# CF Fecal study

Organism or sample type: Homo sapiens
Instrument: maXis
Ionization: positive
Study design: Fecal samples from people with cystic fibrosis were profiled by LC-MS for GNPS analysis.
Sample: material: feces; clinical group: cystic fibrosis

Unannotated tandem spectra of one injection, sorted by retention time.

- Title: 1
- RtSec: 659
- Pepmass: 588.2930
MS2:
211.085 3%
229.134 2%
257.125 2%
271.108 2%
273.123 6%
273.158 4%
286.130 5%
287.136 3%
288.146 25%
289.148 3%
299.139 42%
300.141 10%
301.155 100%
302.158 19%
585.264 2%
586.277 15%
588.292 23%
$$$$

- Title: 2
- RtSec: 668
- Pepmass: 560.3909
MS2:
145.101 8%
236.128 5%
252.267 7%
264.268 100%
265.272 5%
282.280 9%
287.197 6%
413.265 6%
516.277 4%
516.517 4%
523.455 4%
528.509 11%
546.522 51%
557.450 11%
558.462 9%
560.394 23%
$$$$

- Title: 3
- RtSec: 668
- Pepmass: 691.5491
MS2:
147.121 5%
193.119 8%
209.136 9%
213.169 9%
227.149 8%
247.166 8%
283.263 13%
319.239 9%
337.254 5%
355.264 100%
356.265 36%
357.283 6%
373.272 30%
374.275 15%
414.294 6%
688.503 6%
688.569 8%
689.529 5%
$$$$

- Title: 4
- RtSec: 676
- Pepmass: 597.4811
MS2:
107.088 14%
167.140 14%
247.126 15%
248.241 34%
261.150 14%
263.243 17%
279.228 21%
280.238 22%
281.245 34%
297.278 46%
298.285 35%
313.274 16%
318.214 17%
320.221 19%
391.361 20%
409.357 14%
559.467 18%
577.479 30%
578.490 30%
595.386 21%
595.432 100%
$$$$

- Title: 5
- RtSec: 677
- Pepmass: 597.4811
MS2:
119.090 6%
133.104 6%
151.111 8%
191.105 6%
199.145 8%
245.226 6%
265.237 5%
279.225 8%
281.246 5%
296.227 9%
297.280 32%
298.283 14%
299.258 9%
316.259 5%
318.221 5%
345.283 5%
391.357 11%
405.369 10%
559.471 11%
577.486 7%
581.527 6%
595.429 27%
595.558 6%
597.478 100%
$$$$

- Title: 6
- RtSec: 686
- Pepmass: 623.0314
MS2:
168.004 11%
247.932 16%
268.987 14%
274.928 10%
289.942 13%
329.959 16%
331.222 14%
331.960 18%
336.951 14%
371.967 11%
373.973 10%
393.967 25%
413.978 17%
414.953 14%
415.975 14%
455.986 33%
475.991 12%
477.989 33%
520.005 12%
540.007 61%
541.010 14%
558.010 29%
619.366 12%
619.490 14%
620.459 13%
621.398 16%
621.450 13%
623.027 100%
$$$$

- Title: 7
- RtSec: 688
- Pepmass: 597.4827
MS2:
115.087 9%
121.103 7%
135.118 6%
137.134 5%
166.166 8%
221.224 6%
245.226 6%
247.244 8%
263.236 7%
265.250 10%
266.255 8%
280.231 7%
281.245 10%
282.251 6%
297.279 25%
298.283 8%
299.251 8%
319.222 7%
319.265 6%
340.281 16%
577.488 4%
594.601 6%
595.366 4%
595.434 5%
597.483 100%
$$$$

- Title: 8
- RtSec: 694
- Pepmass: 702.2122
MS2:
149.044 13%
184.074 27%
223.064 46%
224.066 20%
225.042 24%
266.998 19%
281.052 30%
285.008 33%
286.010 20%
297.084 15%
299.062 42%
300.062 13%
301.059 11%
325.278 12%
355.071 73%
357.061 12%
359.029 24%
371.099 100%
372.103 16%
373.101 22%
376.256 11%
429.088 28%
430.088 10%
431.085 16%
445.120 50%
446.118 21%
447.117 10%
519.133 10%
$$$$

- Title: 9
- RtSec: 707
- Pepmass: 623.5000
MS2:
186.963 16%
205.091 16%
247.938 23%
265.260 15%
267.946 20%
270.979 18%
287.951 19%
289.943 20%
293.248 18%
295.266 17%
309.955 22%
311.951 16%
329.953 15%
331.948 15%
333.946 22%
343.227 16%
393.970 25%
413.977 41%
455.987 60%
457.977 23%
475.993 53%
477.990 47%
540.000 54%
541.003 24%
558.010 24%
620.375 17%
621.373 26%
623.499 100%
$$$$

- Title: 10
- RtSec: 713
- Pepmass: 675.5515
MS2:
124.084 4%
147.119 4%
149.130 5%
161.131 14%
167.106 4%
177.163 4%
195.139 6%
203.178 5%
207.137 6%
215.177 6%
216.187 4%
229.197 4%
243.208 4%
247.170 5%
247.239 4%
248.174 4%
261.187 4%
265.257 6%
275.199 8%
283.263 16%
284.268 4%
321.257 6%
339.268 11%
357.279 100%
358.282 27%
359.286 7%
639.522 4%
673.506 8%
$$$$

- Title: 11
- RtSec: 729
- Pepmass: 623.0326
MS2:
267.937 16%
270.004 17%
283.154 17%
285.095 35%
287.942 24%
289.940 21%
290.927 29%
323.144 17%
329.958 20%
331.954 56%
342.158 21%
343.154 27%
344.161 30%
345.162 20%
373.965 18%
393.976 18%
395.967 21%
413.979 30%
414.968 25%
416.955 15%
455.984 47%
475.992 47%
477.988 73%
540.005 82%
558.012 34%
619.474 16%
621.394 47%
623.032 100%
$$$$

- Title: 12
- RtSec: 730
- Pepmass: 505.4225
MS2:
256.263 100%
284.297 48%
326.334 12%
502.430 27%
503.290 25%
503.409 16%
503.520 17%
505.425 93%
$$$$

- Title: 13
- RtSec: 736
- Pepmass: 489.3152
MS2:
149.003 8%
186.046 8%
188.044 10%
198.048 7%
199.056 21%
200.062 30%
202.060 14%
253.100 15%
254.104 6%
256.100 12%
266.107 5%
267.115 13%
268.119 6%
269.118 7%
459.303 41%
460.308 11%
461.304 24%
462.309 9%
473.315 7%
473.397 6%
487.353 12%
489.315 100%
$$$$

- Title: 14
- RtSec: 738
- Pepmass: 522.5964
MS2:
270.312 6%
522.598 100%
$$$$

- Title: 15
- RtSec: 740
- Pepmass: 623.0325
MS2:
121.102 29%
279.229 27%
293.246 24%
343.174 30%
345.183 30%
415.969 20%
455.989 25%
475.997 23%
477.986 44%
540.009 100%
541.007 48%
558.012 40%
619.363 25%
620.359 31%
621.391 43%
623.032 85%
$$$$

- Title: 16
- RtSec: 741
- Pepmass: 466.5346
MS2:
207.100 5%
466.535 100%
$$$$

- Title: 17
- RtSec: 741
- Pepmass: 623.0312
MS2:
227.083 16%
274.932 24%
293.243 21%
325.165 24%
329.958 27%
331.947 24%
333.951 25%
343.171 23%
351.958 27%
373.962 20%
393.967 21%
394.974 30%
413.975 51%
455.985 23%
475.999 31%
477.994 33%
540.007 67%
541.021 17%
558.022 38%
619.364 20%
619.512 20%
620.515 22%
620.762 25%
621.394 31%
623.031 100%
$$$$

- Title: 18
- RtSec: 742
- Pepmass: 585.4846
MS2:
311.262 6%
585.484 100%
$$$$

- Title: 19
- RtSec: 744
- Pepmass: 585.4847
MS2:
585.485 100%
$$$$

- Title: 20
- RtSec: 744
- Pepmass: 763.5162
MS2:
101.071 100%
102.072 13%
135.120 8%
233.185 6%
337.271 7%
357.279 6%
357.319 5%
383.322 5%
760.512 5%
763.510 13%
$$$$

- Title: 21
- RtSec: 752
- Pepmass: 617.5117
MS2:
97.102 2%
101.071 2%
105.076 2%
107.085 2%
121.104 3%
149.134 3%
163.147 2%
164.150 2%
165.094 4%
265.255 7%
283.264 4%
297.276 7%
298.280 3%
305.249 5%
306.248 2%
321.240 47%
322.243 8%
323.255 14%
339.132 2%
573.356 4%
614.484 2%
615.459 2%
617.511 100%
$$$$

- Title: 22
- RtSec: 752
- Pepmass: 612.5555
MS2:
123.115 11%
141.126 13%
149.131 5%
157.117 7%
165.168 5%
205.195 4%
247.244 8%
253.254 10%
265.251 5%
281.248 15%
282.253 7%
283.263 10%
297.277 23%
298.279 6%
299.259 100%
300.260 18%
301.270 5%
610.416 5%
$$$$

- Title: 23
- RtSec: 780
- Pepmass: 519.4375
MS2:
517.333 6%
519.439 100%
$$$$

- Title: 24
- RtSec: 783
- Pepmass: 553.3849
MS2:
111.114 5%
121.099 5%
149.133 6%
247.244 5%
250.258 4%
252.270 35%
253.273 6%
264.269 100%
265.271 31%
266.249 5%
272.256 12%
282.277 15%
283.281 8%
284.298 7%
297.280 5%
312.250 9%
330.276 4%
506.497 16%
507.504 10%
518.493 39%
519.498 21%
536.431 6%
536.505 68%
537.510 45%
550.631 10%
551.357 11%
551.634 8%
$$$$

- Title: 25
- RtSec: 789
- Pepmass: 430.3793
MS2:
119.083 3%
121.064 3%
122.074 4%
135.081 8%
135.117 4%
136.086 4%
137.096 9%
149.095 5%
149.130 2%
152.083 3%
159.116 4%
163.112 7%
164.084 22%
165.091 100%
166.094 16%
173.101 3%
176.082 3%
177.090 6%
177.130 2%
179.108 2%
191.108 7%
201.127 5%
204.116 3%
205.123 8%
219.138 4%
401.341 3%
411.357 4%
430.380 57%
$$$$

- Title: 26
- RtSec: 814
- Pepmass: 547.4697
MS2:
135.111 5%
237.217 4%
269.248 5%
545.454 9%
547.468 100%
$$$$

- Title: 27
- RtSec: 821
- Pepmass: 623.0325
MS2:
133.085 18%
268.988 15%
269.936 43%
274.933 16%
287.950 14%
288.931 18%
289.940 25%
290.920 18%
309.955 14%
331.954 39%
333.948 16%
350.965 14%
351.967 16%
352.938 20%
373.968 16%
393.973 26%
394.976 13%
395.968 16%
413.973 27%
415.969 18%
455.985 26%
475.993 33%
477.991 37%
479.008 20%
540.005 70%
541.004 22%
558.021 44%
623.032 100%
$$$$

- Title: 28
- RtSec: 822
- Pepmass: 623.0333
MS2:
125.992 11%
207.982 11%
248.979 26%
249.995 11%
254.932 25%
267.943 16%
274.929 12%
289.948 17%
290.008 11%
291.951 13%
311.948 16%
331.954 26%
333.950 12%
349.966 20%
351.962 21%
354.942 14%
373.959 15%
393.972 37%
413.984 21%
415.972 13%
455.987 43%
457.981 14%
475.997 35%
477.987 37%
540.002 44%
541.015 13%
558.012 67%
623.029 100%
$$$$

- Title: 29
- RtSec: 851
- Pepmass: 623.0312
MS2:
125.992 10%
245.936 13%
267.943 9%
268.980 9%
269.936 21%
287.949 17%
289.943 20%
290.930 13%
291.946 14%
292.920 9%
311.943 13%
329.959 12%
331.954 25%
351.960 19%
353.955 9%
393.972 34%
395.965 10%
413.979 21%
415.972 30%
416.962 11%
455.988 34%
457.979 14%
475.989 48%
477.988 45%
540.006 85%
541.008 9%
558.014 33%
623.030 100%
$$$$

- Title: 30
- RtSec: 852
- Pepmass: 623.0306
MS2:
204.974 9%
229.926 10%
245.938 9%
247.929 16%
269.938 17%
287.953 10%
289.939 12%
290.927 25%
291.936 11%
310.989 9%
331.954 48%
349.961 15%
351.960 34%
353.954 14%
391.975 12%
393.970 65%
395.966 11%
413.975 35%
415.971 11%
455.988 32%
456.987 10%
457.984 11%
475.993 28%
477.988 51%
540.003 64%
541.006 18%
558.016 27%
623.029 100%
$$$$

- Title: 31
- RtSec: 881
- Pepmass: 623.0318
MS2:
125.991 10%
247.932 10%
267.941 14%
269.939 10%
274.931 16%
289.941 21%
291.939 9%
292.923 13%
309.949 11%
311.945 10%
331.953 29%
332.940 10%
351.959 31%
373.964 13%
391.978 13%
393.969 40%
395.970 12%
413.973 41%
414.965 9%
415.973 17%
455.987 19%
457.982 14%
475.993 43%
477.989 54%
540.004 81%
541.008 17%
558.016 48%
623.031 100%
$$$$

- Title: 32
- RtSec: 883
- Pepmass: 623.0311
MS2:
254.924 9%
269.933 16%
274.936 13%
287.947 11%
289.943 11%
290.928 11%
291.939 12%
309.951 8%
311.948 12%
329.957 11%
331.955 23%
351.960 11%
352.940 14%
353.951 12%
371.969 8%
373.963 17%
393.969 37%
413.973 22%
415.970 29%
455.986 30%
457.982 15%
475.993 34%
477.988 40%
478.987 9%
540.003 100%
541.002 13%
558.015 28%
623.031 94%
$$$$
